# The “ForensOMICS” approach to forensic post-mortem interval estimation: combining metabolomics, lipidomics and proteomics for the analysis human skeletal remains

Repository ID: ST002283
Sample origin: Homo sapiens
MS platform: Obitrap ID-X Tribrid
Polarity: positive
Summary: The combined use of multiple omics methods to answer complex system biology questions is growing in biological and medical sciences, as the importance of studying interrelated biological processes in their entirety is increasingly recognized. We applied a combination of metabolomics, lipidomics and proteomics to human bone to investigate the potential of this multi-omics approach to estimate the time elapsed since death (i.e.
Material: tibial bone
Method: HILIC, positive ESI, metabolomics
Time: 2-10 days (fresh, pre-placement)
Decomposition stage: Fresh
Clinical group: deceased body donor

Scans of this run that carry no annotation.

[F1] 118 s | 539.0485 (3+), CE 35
• 177.111|9999
• 173.461|9169
• 221.137|4191
• 199.124|3249
• 357.335|1977
• 134.089|1678
• 155.099|1605
• 313.308|1577
• 283.173|1570
• 635.386|1498
• 178.115|1443
• 243.151|1388
• 397.242|1354
• 353.216|1291
• 309.192|1263
• 767.463|1216
• 1352.527|1214
• 221.638|1205
• 1174.474|1138
• 239.148|1105
• 229.651|1056
• 265.163|1045
• 378.206|1043
• 273.677|1038
• 175.096|1003
• 373.224|989
• 314.313|983
• 314.854|975
• 243.740|958
• 591.364|952
• 692.625|952
• 207.893|890
• 291.710|882
• 336.474|835
• 306.056|831
• 159.101|759

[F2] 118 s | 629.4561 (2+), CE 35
• 133.085|9999
• 1212.873|4863
• 177.111|4797
• 221.137|3654
• 173.460|1539
• 199.125|1369
• 117.090|1243
• 679.408|1213
• 147.365|1156
• 147.357|1064
• 529.318|1053
• 147.336|998
• 175.096|986
• 768.567|981
• 1213.868|959
• 147.376|888
• 353.217|882
• 147.347|879
• 621.838|866
• 873.181|798
• 135.101|742
• 283.174|734
• 134.088|688
• 188.222|685
• 142.618|679
• 182.580|666
• 209.316|663
• 147.325|633
• 183.733|615
• 115.626|612
• 181.317|602
• 161.118|585
• 147.386|573
• 161.515|558
• 117.500|494

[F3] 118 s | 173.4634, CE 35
• 173.463|9999
• 90.428|1360
• 50.585|1255
• 80.857|1250
• 51.631|1196
• 57.070|1113
• 125.131|1104
• 80.603|1070
• 60.960|1015
• 57.257|1011
• 57.277|950

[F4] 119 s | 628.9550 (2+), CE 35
• 173.460|9999
• 133.085|7084
• 177.111|3342
• 221.137|1957
• 117.090|1494
• 635.382|1076
• 608.972|788
• 584.815|779
• 247.667|751
• 330.343|704
• 341.340|698
• 190.601|697
• 305.116|693
• 171.971|651
• 261.154|648
• 144.365|640
• 187.355|639
• 181.581|614
• 165.748|600
• 116.697|565
• 158.249|543
• 125.569|503
• 119.963|500

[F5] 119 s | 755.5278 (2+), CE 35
• 173.458|9999
• 133.085|5869
• 177.111|3171
• 221.138|2844
• 709.144|1326
• 360.492|1199
• 762.317|1173
• 553.864|1170
• 206.016|1125
• 338.424|1109
• 469.301|1084
• 213.994|1070
• 247.561|1065
• 131.070|1058
• 240.607|953
• 147.839|834

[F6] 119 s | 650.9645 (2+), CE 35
• 133.085|9999
• 173.458|5366
• 177.111|3745
• 221.137|3127
• 117.090|1603
• 1256.901|1471
• 173.467|1304
• 341.340|1216
• 199.124|1163
• 134.089|815
• 229.650|748
• 243.151|746
• 588.399|703
• 309.189|670
• 1011.328|669
• 461.126|650
• 421.728|635
• 198.430|629
• 548.493|604
• 309.150|595
• 219.834|586
• 199.625|574
• 249.175|573
• 201.679|543
• 228.220|538
• 207.652|526
• 141.283|517
• 213.097|478
• 139.885|463

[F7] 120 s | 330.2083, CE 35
• 98.984|9999
• 86.096|7900
• 185.200|6703
• 303.274|6371
• 214.131|6166
• 68.976|5937
• 67.992|5864
• 269.116|5493
• 62.976|5439
• 185.209|5327

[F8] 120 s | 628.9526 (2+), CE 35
• 173.457|9999
• 133.085|9335
• 177.111|3940
• 173.466|3662
• 1213.869|1918
• 983.376|1518
• 798.526|1501
• 1100.053|1460
• 1134.064|1440
• 336.552|1421
• 338.675|1367
• 155.308|1102
• 144.502|1046
• 122.929|1017
• 128.656|1011
• 141.514|1006

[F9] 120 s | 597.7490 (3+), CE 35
• 173.464|9999
• 177.111|5766
• 221.137|2688
• 173.455|2534
• 199.124|1653
• 243.150|1648
• 920.687|1429
• 363.788|1389
• 1167.066|1324
• 1382.649|1322
• 303.514|1276
• 357.336|1257
• 810.099|1177
• 378.258|1122
• 1229.695|1122
• 203.083|1069
• 261.243|1040
• 159.101|1028
• 206.962|995
• 294.519|958
• 175.930|897

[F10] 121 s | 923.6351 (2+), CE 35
• 355.070|9999
• 173.460|7759
• 701.532|7118
• 280.654|6926
• 285.011|6163
• 909.976|5703
• 485.054|5416
• 318.136|5224
• 296.740|5145
• 407.287|5016
• 242.730|4996
• 546.006|4960
• 249.566|4487
• 154.718|4087

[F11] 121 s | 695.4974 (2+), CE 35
• 133.085|9999
• 173.460|9511
• 177.111|6176
• 1344.942|3195
• 341.342|2571
• 695.507|2531
• 221.138|2281
• 977.538|2234
• 352.432|2051
• 1049.108|1935
• 371.471|1909
• 590.997|1893
• 671.590|1857
• 227.165|1815
• 165.599|1612
• 173.476|1448
• 189.706|1440
• 154.971|1338
• 146.913|1335

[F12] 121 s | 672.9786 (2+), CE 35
• 173.461|9999
• 133.085|4943
• 177.112|1044
• 247.023|1030
• 221.138|1029
• 1171.467|1005
• 446.901|991
• 314.137|949
• 334.980|945
• 397.244|906
• 172.542|902
• 998.803|858
• 489.879|853
• 310.648|798
• 170.048|794
• 134.796|688
• 130.130|688
• 132.663|572
• 127.729|537

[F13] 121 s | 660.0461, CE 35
• 89.059|9999
• 133.085|5932
• 425.266|3088
• 430.051|2754
• 232.019|2656
• 247.740|2636
• 208.819|2512

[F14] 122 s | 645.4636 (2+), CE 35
• 133.085|9999
• 173.463|7289
• 177.111|4235
• 134.088|3235
• 638.957|3149
• 1013.691|2834
• 647.942|2746
• 921.520|2746
• 833.470|2502
• 647.469|2453
• 1101.746|2417
• 877.490|2335
• 117.090|2082
• 1009.568|2066
• 1145.761|2063
• 178.115|1953
• 701.392|1839
• 1058.719|1717
• 789.444|1566
• 1056.775|1523
• 314.311|1490
• 965.541|1490
• 221.138|1463
• 1012.740|1451
• 969.667|1345
• 925.643|1301
• 313.307|1195
• 222.140|1194
• 771.464|1193
• 1057.713|1164
• 357.335|1164
• 745.420|1108
• 643.226|1101
• 834.637|1085
• 831.232|1075
• 232.128|1072

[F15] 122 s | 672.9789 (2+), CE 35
• 173.460|9999
• 133.085|8944
• 1300.922|5097
• 177.111|3813
• 221.137|2986
• 343.130|1943
• 341.340|1832
• 756.126|1562
• 283.174|1476
• 803.079|1409
• 1326.655|1367
• 890.646|1284
• 394.173|1243
• 178.285|1232
• 458.657|1228
• 303.296|1213
• 335.297|1194
• 780.475|1171
• 438.217|1146
• 153.829|1088
• 128.515|857
• 126.010|831
• 138.193|805
• 120.297|743
• 120.828|738
• 122.191|736

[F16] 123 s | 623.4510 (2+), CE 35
• 133.085|9999
• 173.457|4509
• 833.464|3916
• 131.069|3532
• 147.358|3513
• 177.111|3391
• 147.368|3095
• 1057.716|3042
• 173.464|3003
• 221.137|2812
• 334.495|2785
• 626.478|2768
• 656.904|2614
• 147.347|2612
• 613.339|2500
• 653.958|2495
• 943.662|2469
• 134.089|2328
• 283.173|2301
• 147.376|2262
• 143.964|2225
• 198.567|2110
• 157.649|2059
• 160.600|1950
• 154.412|1867
• 156.459|1819
• 147.337|1804
• 146.515|1766
• 131.882|1670

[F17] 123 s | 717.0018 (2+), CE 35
• 133.085|9999
• 177.111|6454
• 173.456|6137
• 173.466|5815
• 1388.976|3200
• 221.137|2157
• 199.125|1733
• 341.340|1402
• 1124.827|1222
• 385.367|1210
• 295.091|1198
• 1139.712|1173
• 376.343|1055
• 237.130|1050
• 408.580|1006
• 431.794|984
• 207.882|959
• 153.920|941
• 163.172|875
• 138.860|792
• 132.384|722

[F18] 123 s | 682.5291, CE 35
• 551.677|9999
• 145.975|9770
• 89.059|9413
• 229.841|7670
• 213.019|7655
• 383.360|7558
• 282.242|7421
• 411.240|6855
• 229.953|6821

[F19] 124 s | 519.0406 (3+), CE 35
• 133.085|9999
• 177.111|4968
• 221.137|2973
• 199.124|1846
• 155.098|982
• 265.163|954
• 309.190|922
• 243.151|879
• 341.340|841
• 173.458|802
• 146.093|767
• 131.070|728
• 652.407|687
• 353.215|656
• 385.366|648
• 547.332|627
• 397.241|588
• 769.543|584
• 283.174|524
• 175.096|520
• 503.304|504
• 608.380|502
• 816.641|497
• 860.667|494
• 591.353|485
• 134.089|473
• 679.408|445
• 239.148|438
• 904.686|435

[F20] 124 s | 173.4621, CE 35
• 67.054|9999
• 87.992|5034
• 104.077|5019
• 109.100|4980
• 79.940|4953
• 104.062|4890
• 68.977|4799

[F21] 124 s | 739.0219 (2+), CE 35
• 133.085|9999
• 173.460|7978
• 177.111|4575
• 1432.990|3259
• 385.367|2171
• 221.137|1568
• 131.070|1326
• 1415.999|1313
• 1398.708|1172
• 760.562|1122
• 1433.984|1108
• 846.297|1068
• 199.124|1042
• 459.778|972
• 301.671|894
• 378.000|882
• 424.640|866
• 178.014|862
• 448.499|855
• 265.164|832
• 226.506|829
• 339.168|818
• 162.127|786
• 177.474|768
• 167.466|759
• 162.861|742
• 150.826|737
• 134.089|711
• 175.096|707
• 133.595|691
• 134.878|608

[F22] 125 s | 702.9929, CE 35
• 89.060|9999
• 133.086|4130
• 87.044|2005
• 177.113|1401
• 639.702|1217
• 97.968|1136
• 222.141|1050
• 407.482|1025

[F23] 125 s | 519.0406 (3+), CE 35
• 133.085|9999
• 503.305|5200
• 177.111|4968
• 221.137|2636
• 178.115|1254
• 134.089|1176
• 173.457|1042
• 147.359|991
• 147.368|975
• 309.190|920
• 173.465|893
• 353.216|826
• 341.340|807
• 147.350|796
• 265.164|779
• 230.153|770
• 221.639|738
• 283.175|705
• 239.148|696
• 327.199|684
• 591.866|662
• 222.140|647
• 770.553|641
• 1393.208|640
• 177.104|631
• 199.124|620
• 758.300|586
• 409.917|585
• 147.387|578
• 328.442|577
• 534.939|570
• 199.625|564
• 408.473|564
• 329.145|561
• 177.613|547
• 641.611|546

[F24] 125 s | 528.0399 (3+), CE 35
• 133.085|9999
• 177.111|5610
• 221.137|3947
• 173.465|3916
• 173.456|3147
• 591.352|1307
• 199.124|1171
• 341.340|1005
• 608.384|995
• 283.175|976
• 635.381|958
• 229.651|951
• 385.368|867
• 740.463|856
• 243.150|828
• 353.214|760
• 639.527|743
• 723.434|724
• 362.193|673
• 592.362|653
• 177.612|618
• 629.001|610
• 371.227|608
• 221.639|604
• 337.944|596
• 344.785|554
• 219.540|549
• 342.183|548
• 346.335|545
• 327.198|532
• 392.749|527
• 211.319|496
• 134.610|479
• 174.493|476
• 155.553|475

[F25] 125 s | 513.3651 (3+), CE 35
• 133.085|9999
• 173.456|6713
• 177.111|5463
• 173.466|4465
• 905.545|3369
• 221.137|2202
• 904.547|2184
• 199.124|1260
• 906.546|1223
• 269.152|1202
• 888.525|1172
• 351.064|1130
• 451.227|1099
• 1246.718|1093
• 505.304|1084
• 243.150|1080
• 635.377|1058
• 765.853|1054
• 716.092|953
• 274.122|937
• 226.744|919
• 332.182|914
• 197.770|906
• 229.650|851
• 159.093|794
• 163.112|788
• 189.821|785
• 140.995|774
• 166.733|763
• 172.969|733
• 137.321|668

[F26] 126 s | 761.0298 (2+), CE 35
• 173.464|9999
• 133.085|6854
• 177.111|4342
• 227.127|2351
• 199.124|2003
• 1498.972|1962
• 1410.163|1701
• 221.138|1624
• 385.366|1590
• 1477.014|1562
• 830.198|1480
• 652.773|1472
• 827.119|1426
• 945.253|1355
• 582.192|1323
• 203.299|1286
• 294.918|1229
• 200.942|1124
• 153.890|1015

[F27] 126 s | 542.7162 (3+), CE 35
• 177.111|9999
• 221.137|5556
• 173.457|2917
• 199.124|2710
• 155.098|1797
• 283.174|1759
• 385.369|1604
• 265.163|1600
• 341.341|1567
• 309.191|1482
• 740.466|1396
• 904.688|1361
• 391.753|1254
• 1299.980|1182
• 960.589|1139
• 359.398|1136
• 175.096|1119
• 178.556|1040
• 146.093|1022
• 153.450|982
• 146.068|950
• 153.747|942
• 142.631|876
• 136.020|752

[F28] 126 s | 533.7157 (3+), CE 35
• 133.085|9999
• 177.111|5292
• 948.569|3149
• 221.137|2394
• 134.088|1474
• 221.639|1286
• 696.435|1032
• 199.124|995
• 178.114|989
• 243.652|812
• 309.189|762
• 269.152|760
• 949.573|722
• 165.090|674
• 199.626|665
• 608.383|657
• 591.355|640
• 635.385|628
• 225.126|624
• 222.140|598
• 341.340|598
• 147.345|595
• 175.096|590
• 243.150|581
• 251.663|568
• 147.364|564
• 147.354|528
• 155.098|503
• 474.788|484
• 283.173|473
• 679.411|473
• 526.886|469
• 173.458|468
• 342.344|450
• 548.337|439
• 1180.424|429

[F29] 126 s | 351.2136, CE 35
• 351.213|9999
• 333.204|898
• 183.137|732
• 101.060|543
• 75.881|535
• 147.111|524
• 83.988|509
• 293.283|496
• 128.997|490
• 165.824|490
• 194.811|470

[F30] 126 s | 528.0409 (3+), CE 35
• 133.085|9999
• 173.463|5600
• 177.111|3098
• 221.137|2247
• 726.803|1488
• 313.272|1465
• 914.116|1352
• 178.115|1343
• 511.358|1222
• 146.386|1176
• 469.870|1131
• 247.055|1066
• 155.099|1048
• 305.370|1011
• 152.197|968
• 194.839|927
• 158.228|886
